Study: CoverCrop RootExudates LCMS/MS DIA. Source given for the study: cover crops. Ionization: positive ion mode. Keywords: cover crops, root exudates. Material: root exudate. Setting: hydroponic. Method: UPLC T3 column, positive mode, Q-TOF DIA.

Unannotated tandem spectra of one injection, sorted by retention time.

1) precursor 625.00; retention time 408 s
272.237 100
511.157 80
284.237 79
329.136 58
266.189 38
254.190 34
84.960 32
280.205 30
268.206 28
265.107 26
282.222 24
270.221 23
256.206 21
279.093 20
201.047 20
512.160 20
207.034 19
273.241 16
313.105 15
234.128 15
286.253 14
285.241 14
258.222 14
149.024 14
447.292 13
252.175 13
335.219 12
339.143 12

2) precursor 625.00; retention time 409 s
272.237 100
284.238 82
511.157 74
329.136 55
266.191 44
254.191 36
280.206 35
84.960 33
268.205 30
270.222 26
256.205 24
279.093 24
282.220 23
265.108 23
201.047 22
273.242 18
234.129 18
207.033 16
286.252 16
512.161 15
339.141 14
258.221 13
335.220 13
149.023 13
252.174 13
278.189 12
285.241 12
207.066 11

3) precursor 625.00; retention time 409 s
272.237 100
284.237 84
511.157 75
329.136 51
266.191 39
280.206 37
84.960 35
254.190 34
268.206 32
256.206 28
270.222 26
282.222 23
279.094 23
265.108 22
201.046 20
234.128 18
273.242 18
258.222 16
512.163 15
285.241 14
252.175 14
339.142 13
335.220 13
207.034 13
286.252 13
207.066 13
296.238 11
149.024 11

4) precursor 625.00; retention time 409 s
272.237 100
511.158 91
284.238 86
329.137 40
266.191 39
254.191 37
268.206 37
280.207 36
84.960 35
256.207 32
282.222 26
265.108 25
279.095 25
270.223 24
201.048 23
512.162 22
273.241 18
258.222 18
286.253 18
207.067 17
234.129 17
285.241 16
335.221 16
252.175 13
260.238 13
250.159 13
339.142 12
296.238 12

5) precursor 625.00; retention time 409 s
272.238 100
511.158 96
284.238 93
266.190 40
268.206 39
280.206 38
84.960 37
329.136 32
254.191 30
279.094 30
282.222 28
256.207 28
265.108 27
201.047 24
270.222 23
512.161 22
286.254 17
207.065 16
258.222 16
285.241 16
273.241 15
149.024 15
339.142 15
335.218 14
325.126 13
156.069 13
367.173 13
278.190 12

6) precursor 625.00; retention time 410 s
511.157 100
272.237 99
284.237 90
266.190 38
280.206 38
268.206 37
84.960 37
254.190 32
201.046 28
279.093 28
265.107 25
282.222 24
270.222 24
256.205 23
512.162 21
207.065 19
329.136 18
286.253 18
273.242 16
156.069 16
258.223 16
335.219 15
325.126 14
149.024 14
185.071 14
285.241 14
339.142 13
130.066 12

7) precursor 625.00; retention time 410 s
272.237 100
511.157 93
284.237 91
266.190 52
268.206 43
254.191 42
201.047 41
279.094 40
156.069 36
84.960 34
280.205 34
185.071 31
270.221 25
265.107 22
256.206 22
282.221 21
130.064 20
512.161 20
325.126 20
285.241 16
273.241 16
286.252 16
207.066 15
260.239 15
258.222 15
296.238 15
335.219 14
157.075 13

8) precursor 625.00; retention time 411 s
272.237 100
284.237 95
511.157 76
156.069 63
266.190 61
268.206 54
185.071 52
201.047 50
279.094 49
130.065 40
254.190 39
84.960 37
280.206 37
270.221 25
325.126 23
282.223 22
157.075 21
207.066 20
265.108 19
256.206 18
286.253 18
285.241 17
273.241 16
335.220 16
512.162 16
213.067 14
155.061 14
296.238 14

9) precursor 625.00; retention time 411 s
272.237 100
284.238 94
156.069 93
185.071 83
511.158 61
130.065 60
266.191 60
201.047 54
279.094 53
268.207 46
84.960 35
254.191 35
280.206 34
157.075 31
213.066 26
155.061 24
270.222 23
256.206 20
325.127 20
282.222 18
286.252 17
335.221 16
265.108 16
273.242 15
301.076 15
285.241 13
260.239 13
258.223 12

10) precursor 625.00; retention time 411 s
156.068 100
185.071 86
272.238 71
284.237 65
130.065 64
266.191 41
279.093 37
201.046 37
157.075 35
511.158 33
268.206 32
274.273 31
213.066 27
155.061 26
280.206 25
84.960 22
254.191 22
256.207 17
270.221 15
286.252 14
282.222 12
285.241 12
273.240 12
301.075 11
335.219 10
325.126 10
103.054 10
184.063 10

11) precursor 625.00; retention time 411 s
156.068 100
185.071 88
274.275 65
130.065 63
272.237 52
284.237 48
157.075 35
279.094 28
266.191 27
201.047 26
213.066 26
511.158 24
155.060 23
268.206 21
84.960 17
280.206 16
254.191 14
256.207 14
103.054 12
270.222 12
184.064 12
186.074 11
286.253 11
282.222 10
275.278 9
273.241 9
285.241 8
258.222 8

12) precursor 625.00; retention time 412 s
274.274 100
156.068 90
185.071 80
130.065 54
272.237 41
284.237 35
157.075 33
213.066 24
155.061 23
201.047 19
266.191 18
275.277 18
511.157 18
279.094 17
268.206 15
84.960 14
280.206 13
184.064 11
256.264 11
256.206 11
286.252 11
103.055 11
254.191 10
270.221 9
186.074 8
282.222 8
273.241 6
265.108 6

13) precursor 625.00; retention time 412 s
274.275 100
156.068 56
185.071 51
130.065 33
272.237 22
157.075 19
284.237 19
275.277 18
155.061 15
213.066 14
256.264 13
511.158 11
268.206 9
266.191 9
201.047 9
279.094 9
280.207 8
286.254 8
84.960 7
103.054 6
149.024 6
184.064 6
186.075 6
453.116 6
254.191 6
256.206 5
207.066 5
88.076 5

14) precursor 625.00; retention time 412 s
274.274 100
156.068 40
185.071 35
130.065 24
275.277 18
272.238 17
157.075 15
284.238 15
256.263 12
155.060 10
213.066 10
453.115 9
511.157 9
149.024 8
286.253 7
207.065 6
268.206 6
201.047 6
84.960 5
266.190 5
103.054 5
279.094 5
280.206 5
88.076 5
184.063 4
106.087 4

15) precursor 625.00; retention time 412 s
274.274 100
156.068 32
185.071 30
130.065 20
275.278 17
272.238 17
453.115 14
284.237 14
149.023 13
256.264 12
157.075 12
207.065 9
213.066 9
155.060 8
286.253 8
511.158 7
297.039 6
268.206 6
280.206 5
475.098 5
84.960 5
266.191 5
279.094 5
355.081 5
201.047 5
88.076 4
265.108 4
106.086 4

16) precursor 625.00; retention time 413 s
274.274 100
156.068 26
185.071 23
453.115 22
272.238 19
149.024 18
275.277 17
130.066 17
284.237 14
207.065 12
256.264 12
157.075 9
297.039 9
286.253 8
213.066 7
355.081 7
475.097 7
155.061 7
511.157 7
268.206 6
265.108 6
84.960 5
88.076 5
106.087 5
454.119 5
266.190 5
279.094 5
189.055 5

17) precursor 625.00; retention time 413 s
274.274 100
453.115 40
149.024 28
272.238 25
156.068 23
185.071 21
284.237 19
207.065 17
275.277 17
130.065 15
297.039 15
355.081 12
475.098 11
286.253 11
256.263 11
189.055 9
157.075 8
454.118 8
413.123 8
265.108 7
84.960 7
266.191 6
280.206 6
213.066 6
268.206 6
511.157 6
254.190 6
155.061 6

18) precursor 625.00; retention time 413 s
274.274 100
453.115 63
149.023 45
272.237 35
207.066 29
284.237 26
297.040 22
156.068 21
185.071 19
475.098 19
355.081 18
275.277 16
286.253 14
130.065 14
454.118 13
413.123 13
189.055 12
256.263 11
265.107 10
268.206 10
84.960 9
280.206 9
254.190 9
266.191 9
201.046 8
230.249 8
469.081 8
279.094 7

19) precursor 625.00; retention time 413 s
453.115 100
274.274 96
149.024 72
272.237 55
284.238 44
207.066 43
297.040 34
475.098 32
355.081 29
454.119 21
230.248 21
189.056 19
156.069 19
286.253 18
413.123 18
185.071 15
84.960 15
275.278 15
236.145 15
265.108 15
268.207 14
280.206 14
266.191 13
469.081 11
279.094 11
130.066 11
329.137 11
254.190 11

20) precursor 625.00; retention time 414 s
453.116 100
149.023 70
274.274 63
272.238 58
284.238 48
207.065 46
297.039 33
230.249 30
475.098 29
355.081 29
454.119 20
236.144 20
413.123 20
280.207 18
189.055 17
286.253 17
84.960 17
268.206 16
266.190 15
265.108 15
201.047 14
329.136 14
279.095 13
254.191 12
185.071 12
282.222 11
270.223 11
469.081 11

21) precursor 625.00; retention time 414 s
453.115 100
149.023 71
272.238 70
284.237 62
274.273 47
207.065 46
230.248 41
297.039 36
236.143 31
475.097 31
355.081 30
329.136 24
84.960 23
454.119 22
280.206 22
413.123 20
279.094 20
268.206 19
286.252 19
189.055 17
266.191 17
282.222 16
254.190 16
201.046 15
265.107 15
469.081 12
270.222 12
273.241 11

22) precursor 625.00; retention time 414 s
453.115 100
272.237 96
284.237 83
149.024 79
236.143 55
230.248 51
207.066 50
274.273 46
84.960 34
329.136 32
280.206 31
268.207 31
355.082 31
286.253 30
475.098 29
297.039 28
282.221 27
201.048 27
279.094 26
266.191 26
413.124 22
254.190 20
221.120 19
454.119 18
189.055 18
270.222 18
265.108 17
285.241 15

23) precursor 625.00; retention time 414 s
272.237 100
284.237 95
453.114 70
149.023 59
236.143 55
230.249 43
84.960 37
280.205 35
207.066 35
268.206 35
286.253 33
274.272 33
266.190 32
282.222 30
329.137 29
201.047 25
279.093 25
221.120 23
297.039 22
475.099 22
254.191 21
270.221 21
355.080 20
273.241 18
296.239 18
285.241 16
250.159 15
278.191 14

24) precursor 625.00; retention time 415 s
272.237 100
284.237 95
236.144 57
453.115 52
149.024 43
280.207 41
84.960 37
268.206 35
286.253 33
282.223 32
266.190 31
230.248 29
274.273 29
279.094 28
207.066 27
201.047 26
254.191 24
329.137 24
270.222 21
221.120 20
511.158 18
273.242 18
297.040 16
285.241 15
250.160 15
475.099 15
296.238 14
355.081 14

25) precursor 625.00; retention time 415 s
272.237 100
284.237 87
453.115 46
236.143 43
149.024 39
268.206 37
84.960 36
280.206 36
286.254 34
266.191 30
279.095 28
282.222 26
207.066 26
254.190 25
201.047 21
221.120 20
270.221 18
274.274 18
511.157 17
327.141 16
273.241 16
296.238 15
329.136 15
256.206 14
285.241 14
475.098 13
335.220 13
278.191 13

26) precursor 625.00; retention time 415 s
272.237 100
284.237 96
453.115 60
149.023 56
268.206 43
280.206 40
236.144 40
286.253 39
84.960 35
207.065 32
266.190 31
282.222 26
279.093 25
254.191 25
201.046 25
327.142 22
297.040 20
274.272 19
256.205 19
221.120 19
270.222 19
285.241 18
355.081 17
475.097 16
273.241 16
511.159 15
278.192 15
296.239 14

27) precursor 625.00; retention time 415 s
272.237 100
284.238 99
453.115 75
149.024 57
268.206 45
280.206 43
84.960 36
286.253 36
207.066 35
266.191 34
236.144 30
279.094 26
201.047 24
254.190 24
475.098 23
256.207 23
282.222 23
327.143 23
297.040 22
270.222 20
273.241 18
355.082 18
296.238 18
285.242 17
274.272 16
221.120 14
278.192 14
274.252 13

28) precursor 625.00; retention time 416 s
272.238 100
284.237 92
453.115 84
149.024 70
268.206 49
280.206 45
207.065 38
286.253 37
266.191 35
84.960 33
201.047 28
254.191 28
475.098 26
279.094 25
256.207 25
297.040 24
236.144 24
282.221 23
327.142 23
274.254 20
270.221 20
355.082 19
329.136 17
273.242 17
296.237 17
454.118 15
285.241 15
278.190 14

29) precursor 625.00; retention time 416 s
284.237 100
272.237 92
453.116 82
149.023 68
268.206 49
280.206 47
286.253 39
207.065 37
84.960 36
266.190 33
256.206 30
254.190 26
201.047 24
297.040 24
279.094 24
282.222 23
355.082 22
329.137 22
475.097 21
327.142 19
236.143 19
258.221 19
454.120 19
270.221 17
285.241 17
296.237 16
273.241 15
278.190 15

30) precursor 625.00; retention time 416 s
272.237 100
284.237 95
453.115 71
149.023 55
268.206 48
280.206 45
286.252 42
84.960 36
256.206 31
266.190 30
282.222 27
279.094 27
207.066 27
201.046 26
254.190 26
329.137 25
258.222 23
475.098 22
270.221 20
297.040 20
236.143 20
285.241 18
274.256 18
296.237 17
273.241 17
278.191 16
355.080 15
189.056 14

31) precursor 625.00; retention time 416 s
284.237 100
272.237 96
453.115 60
280.206 54
149.024 51
286.253 50
268.206 48
84.960 37
256.207 30
266.191 29
329.135 28
282.222 26
201.047 26
279.094 25
207.065 25
258.222 25
254.191 23
270.222 21
236.143 21
296.238 18
285.242 18
273.241 17
475.098 17
355.081 16
297.039 15
252.176 14
278.189 14
274.253 13

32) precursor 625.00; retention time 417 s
284.237 100
272.238 93
286.252 53
280.206 48
453.115 47
268.206 44
149.024 39
84.959 37
266.191 29
329.137 27
279.095 26
282.221 26
236.144 25
256.206 25
201.047 25
254.190 24
258.222 23
296.239 22
207.066 20
270.222 20
285.241 18
273.241 15
278.190 14
221.119 13
297.040 13
335.220 13
475.101 12
469.249 12

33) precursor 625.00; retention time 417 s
284.237 100
272.237 94
286.253 54
268.206 44
280.206 43
84.960 42
453.114 40
149.024 34
266.191 34
282.223 29
201.047 26
254.190 26
279.093 26
236.142 25
256.206 24
296.237 23
329.135 23
258.220 22
270.221 21
285.242 20
207.066 18
221.119 16
273.241 16
252.174 15
335.219 14
278.191 14
274.255 14
475.098 12

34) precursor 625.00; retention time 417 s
284.237 100
272.237 90
286.253 55
280.206 44
268.207 41
84.960 39
453.115 36
149.024 34
282.222 30
279.095 30
201.047 28
266.190 26
236.143 25
254.190 22
296.239 22
258.222 20
270.222 20
252.176 18
256.206 18
207.066 17
285.240 16
335.220 15
221.120 15
329.135 15
273.240 14
242.248 13
298.254 13
222.129 13

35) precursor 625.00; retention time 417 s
284.237 100
272.238 95
286.253 59
268.206 44
84.960 41
280.206 39
453.117 38
149.024 35
201.047 30
266.190 30
279.094 29
282.221 28
254.190 25
236.144 25
296.237 24
252.176 23
258.222 21
270.222 19
225.197 18
285.242 18
335.220 17
273.242 17
256.205 16
221.120 16
298.253 15
207.065 15
222.127 14
469.252 13

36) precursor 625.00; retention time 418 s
284.238 100
272.238 94
286.253 57
268.206 53
280.206 43
84.960 41
225.197 39
282.222 34
266.190 33
279.094 32
201.047 30
149.023 27
453.115 26
252.175 25
254.191 24
296.238 24
258.223 23
236.144 20
270.222 19
285.242 19
222.128 18
221.120 16
100.113 16
335.219 15
298.253 15
273.241 15
207.066 15
256.207 14

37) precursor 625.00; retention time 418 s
284.237 100
272.237 87
225.197 71
268.206 58
286.252 53
280.206 45
84.960 37
279.094 35
266.191 32
100.113 32
282.222 31
201.047 30
252.175 27
254.190 27
222.128 24
296.239 23
258.222 21
143.117 20
149.023 20
453.117 20
270.222 20
298.254 19
236.143 17
256.206 17
285.241 17
335.220 15
262.161 13
273.242 13

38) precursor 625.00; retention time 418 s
225.196 100
284.238 89
272.237 77
268.206 63
100.112 47
286.253 45
280.206 42
84.960 41
143.118 33
266.191 29
282.222 25
252.175 24
254.190 24
201.047 24
222.128 22
279.094 22
270.222 21
296.238 18
273.241 15
83.086 15
258.222 15
226.200 15
236.143 14
262.161 13
285.242 13
298.253 13
453.115 13
335.220 13

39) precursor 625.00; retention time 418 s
225.196 100
284.237 60
272.237 56
268.206 47
100.112 44
286.253 33
143.118 32
280.206 27
84.960 25
266.190 22
254.190 19
282.222 18
222.128 17
279.094 17
252.175 15
201.046 15
226.199 15
270.221 15
83.085 12
296.237 12
273.241 11
285.242 10
247.177 10
269.210 10
298.254 10
258.223 10
335.220 9
84.081 9

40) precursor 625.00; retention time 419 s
225.197 100
284.237 51
100.112 47
272.237 44
268.207 40
143.118 31
286.253 28
280.206 23
84.960 21
266.191 20
254.191 18
279.094 16
282.222 15
201.046 15
226.199 15
247.179 14
222.128 14
270.222 11
83.086 11
296.238 10
274.258 10
252.174 10
250.160 9
84.081 9
298.253 9
269.210 9
285.241 8
335.221 8

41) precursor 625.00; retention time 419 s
225.196 100
284.237 47
100.112 43
272.238 42
268.206 36
143.118 30
286.253 24
280.207 23
84.960 20
266.190 18
254.191 17
201.046 15
279.095 15
282.222 14
226.200 14
222.128 12
83.086 12
270.221 11
247.178 10
296.238 9
298.253 8
252.175 8
285.241 8
213.066 8
417.245 7
84.081 7
269.209 7
335.220 7

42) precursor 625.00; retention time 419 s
225.197 100
284.237 54
272.238 49
100.113 43
268.207 39
143.118 30
286.253 27
280.206 23
84.960 23
266.191 22
254.191 20
279.094 17
201.047 15
226.200 15
282.222 14
83.086 13
270.222 12
247.179 12
213.067 11
296.238 11
222.127 9
285.242 9
252.175 9
335.219 9
298.253 9
373.199 8
273.241 8
262.160 7

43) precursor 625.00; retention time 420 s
225.196 100
284.238 67
272.238 58
268.206 46
100.112 41
286.253 38
280.206 32
143.118 31
266.190 28
84.960 26
254.190 23
279.094 22
201.047 20
282.222 18
213.066 17
270.222 15
226.199 15
296.239 15
335.220 14
298.254 14
83.086 13
222.127 12
285.241 12
417.246 12
247.178 11
252.174 10
273.241 9
373.198 9

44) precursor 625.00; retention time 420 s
225.197 100
284.238 96
272.238 83
268.206 58
286.253 55
84.960 41
280.207 41
100.112 40
266.191 40
143.118 33
279.095 33
254.190 33
201.047 31
213.067 30
282.222 23
270.221 22
296.237 21
298.253 19
252.175 17
417.246 16
274.254 16
285.241 16
335.220 16
222.128 15
373.199 14
83.086 13
273.241 13
341.196 12

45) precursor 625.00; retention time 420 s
284.237 100
272.237 84
225.196 61
268.206 56
286.253 56
84.960 44
280.206 42
266.190 41
213.066 34
254.190 31
201.047 28
279.094 28
100.112 26
341.193 23
270.223 22
296.238 22
143.119 21
282.222 20
417.245 20
298.253 20
335.221 18
252.175 18
285.242 17
274.253 16
256.208 13
491.262 12
373.202 12
273.240 12

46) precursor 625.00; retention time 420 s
284.238 100
272.238 78
286.253 59
268.206 48
84.960 47
280.207 46
266.191 41
225.197 37
201.046 36
279.094 34
341.194 32
282.221 30
254.191 28
213.067 26
417.245 26
296.238 22
298.253 22
270.223 22
252.175 21
100.113 20
274.254 18
335.221 17
285.242 16
254.249 15
273.241 13
256.206 13
262.160 13
491.263 12

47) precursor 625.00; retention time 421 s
284.237 100
272.238 89
286.253 70
268.207 48
280.206 47
84.960 45
341.194 42
266.191 39
282.222 35
279.093 29
201.047 29
252.174 28
254.190 27
270.221 25
417.244 25
298.253 23
296.238 22
213.067 22
262.162 20
335.219 20
254.248 19
274.254 19
225.196 18
285.242 16
491.266 16
256.206 14
278.190 14
248.145 13

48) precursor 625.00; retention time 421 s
284.237 100
272.238 76
286.253 67
84.960 45
280.206 45
268.206 38
282.222 38
341.194 35
266.190 34
252.175 33
279.094 31
201.047 29
270.222 24
274.256 24
296.238 22
417.245 21
254.191 20
254.247 20
262.160 19
285.241 18
298.252 18
335.219 17
256.207 14
248.144 13
213.067 12
263.164 12
278.192 12
273.241 12

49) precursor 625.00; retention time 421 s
284.237 100
272.237 84
286.253 83
280.207 53
282.222 52
268.207 47
84.960 45
252.175 42
266.190 40
341.194 36
279.094 34
201.046 32
254.191 27
417.246 27
298.253 24
274.256 24
262.161 24
296.238 23
270.221 23
335.220 21
254.249 21
285.241 19
248.143 14
491.264 14
278.191 14
273.240 13
100.076 13
287.258 13

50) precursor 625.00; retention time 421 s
284.237 100
286.253 85
272.238 76
280.207 51
84.960 47
282.222 46
268.206 45
252.174 42
266.190 38
201.047 36
279.094 33
254.190 26
298.253 25
341.193 24
270.222 23
296.238 21
417.242 19
274.253 18
262.160 18
491.265 17
285.242 17
335.218 16
278.191 15
254.248 15
248.144 14
287.258 14
263.163 13
429.188 12

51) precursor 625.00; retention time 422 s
284.237 100
286.253 91
272.238 86
280.206 54
252.175 54
268.207 52
84.960 52
282.222 45
266.190 41
279.094 37
201.047 33
254.190 26
417.246 24
296.238 23
298.253 23
429.189 22
335.220 19
270.220 19
274.256 18
491.263 18
285.242 17
341.194 16
262.161 16
278.190 16
287.257 15
91.055 14
248.145 14
270.235 14
